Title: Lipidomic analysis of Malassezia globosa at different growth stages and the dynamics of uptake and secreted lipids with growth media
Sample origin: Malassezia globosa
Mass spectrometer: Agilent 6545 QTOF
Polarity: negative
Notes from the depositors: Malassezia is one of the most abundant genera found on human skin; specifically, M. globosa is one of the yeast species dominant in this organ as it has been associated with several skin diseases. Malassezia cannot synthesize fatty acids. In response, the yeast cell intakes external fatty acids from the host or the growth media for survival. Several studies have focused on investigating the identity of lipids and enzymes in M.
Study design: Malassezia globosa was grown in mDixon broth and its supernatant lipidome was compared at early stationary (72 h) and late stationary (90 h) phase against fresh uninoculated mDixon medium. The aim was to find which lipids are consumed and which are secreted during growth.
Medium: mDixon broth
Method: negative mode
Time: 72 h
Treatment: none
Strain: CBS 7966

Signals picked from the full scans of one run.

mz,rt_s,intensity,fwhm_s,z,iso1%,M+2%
104.997,963,2.4e3,7,-,-,-
130.000,965,5.1e3,48,-,-,-
143.901,966,2.5e3,10,-,-,-
130.996,978,9.0e3,323,-,-,-
1063.251,980,3.0e3,5,-,-,-
1064.252,982,3.4e3,5,1,62,47
1010.132,988,2.7e3,6,1,93,51
1009.132,989,2.4e3,6,-,-,-
187.004,990,2.7e3,8,-,-,-
529.465,991,5.1e3,7,1,47,15
514.326,991,5.6e3,160,-,-,-
339.201,991,3.4e3,9,-,-,-
1058.047,992,3.5e3,6,1,66,-
1217.136,992,8.7e3,7,1,110,-
1055.047,992,5.2e3,6,1,102,102
233.009,993,2.4e3,7,-,-,-
787.076,994,3.8e3,5,-,-,-
949.165,995,5.8e3,5,1,82,83
877.127,995,4.9e3,5,1,85,80
788.077,995,3.0e3,6,-,-,-
789.076,995,2.6e3,5,1,53,31
657.514,999,2.3e3,6,1,52,-
727.502,1000,2.8e3,5,1,46,-
165.041,1001,8.5e3,5,-,-,-
223.029,1001,5.3e3,5,-,-,-
239.060,1001,1.1e4,5,1,24,16
313.079,1001,9.6e3,4,-,-,-
1315.302,1001,7.4e3,5,1,110,-
314.080,1002,3.8e3,3,-,-,-
1314.305,1002,3.1e3,4,-,-,-
1273.309,1002,2.9e3,4,1,103,88
187.004,1008,2.4e3,7,-,-,-
515.323,1008,6.8e3,171,-,-,-
132.923,1010,2.4e3,20,-,-,-
1227.286,1012,1.6e4,5,1,104,92
1257.296,1012,4.4e3,4,1,68,49
1201.288,1012,2.5e3,4,-,-,-
1255.299,1012,3.9e3,4,-,-,-
1157.297,1013,4.9e3,4,1,94,82
1226.288,1013,5.4e3,5,-,-,-
1256.298,1013,5.0e3,4,-,-,-
1202.289,1013,2.5e3,5,1,90,65
530.321,1021,2.4e3,51,-,-,-
1085.131,1024,7.7e3,6,-,-,-
1159.168,1024,6.0e3,7,1,58,41
995.080,1024,4.6e3,6,-,-,-
997.079,1024,4.0e3,6,1,65,51
1086.131,1025,8.8e3,5,1,96,63
1157.169,1025,4.6e3,12,1,110,-
996.081,1025,4.1e3,6,-,-,-
713.623,1030,3.3e3,6,1,60,21
531.318,1030,3.2e3,119,-,-,-
516.324,1034,3.0e3,131,-,-,-
1176.180,1035,3.5e3,6,-,-,-
1175.180,1037,3.0e3,7,-,-,-
1177.179,1037,3.7e3,7,1,69,-
1025.163,1040,3.9e3,16,-,-,-
1026.164,1041,3.6e3,16,1,93,-
1217.136,1044,3.1e3,7,-,-,-
1028.161,1047,2.7e3,14,-,-,-
1137.270,1048,2.9e3,5,1,95,-
997.080,1050,4.2e3,5,1,70,40
1086.131,1050,8.3e3,5,1,102,70
1085.130,1050,7.4e3,5,-,-,-
1157.169,1051,5.9e3,9,1,105,94
1175.180,1051,2.8e3,5,1,103,90
995.080,1051,4.8e3,6,1,85,-
313.079,1056,8.2e3,5,1,31,21
239.060,1057,1.1e4,4,1,17,-
149.009,1057,3.0e3,5,-,-,-
1388.323,1057,2.5e3,5,-,-,-
165.041,1057,1.4e4,4,1,14,9
1347.327,1057,2.4e3,4,1,108,106
1389.321,1057,6.9e3,4,1,109,-
223.029,1057,6.4e3,5,-,-,-
935.114,1060,2.7e3,5,1,75,63
1025.164,1061,4.0e3,5,1,96,84
311.170,1068,3.3e3,20,-,-,-
1329.316,1072,2.8e3,5,-,-,-
1231.315,1072,4.3e3,5,1,105,-
1301.304,1073,1.7e4,4,1,106,100
1028.162,1073,2.9e3,6,1,60,40
1300.307,1073,5.6e3,5,-,-,-
1330.317,1073,3.6e3,5,1,90,66
1025.164,1073,5.1e3,6,1,88,99
157.015,1084,2.4e3,25,-,-,-
755.533,1088,5.1e3,5,1,41,19
685.546,1089,3.4e3,6,1,52,17
1033.988,1093,9.4e4,229,-,-,-
204.018,1093,2.8e3,33,-,-,-
115.921,1096,3.7e3,29,-,-,-
147.009,1097,2.6e3,5,-,-,-
1011.874,1098,2.6e3,7,-,-,-
1027.162,1105,2.4e3,5,1,62,-
1277.102,1106,2.4e3,18,-,-,-
240.061,1107,4.0e3,5,-,-,-
149.009,1107,2.6e3,6,-,-,-
1421.347,1107,2.5e3,5,-,-,-
165.041,1108,1.5e4,5,1,11,-
223.029,1108,8.7e3,5,-,-,-
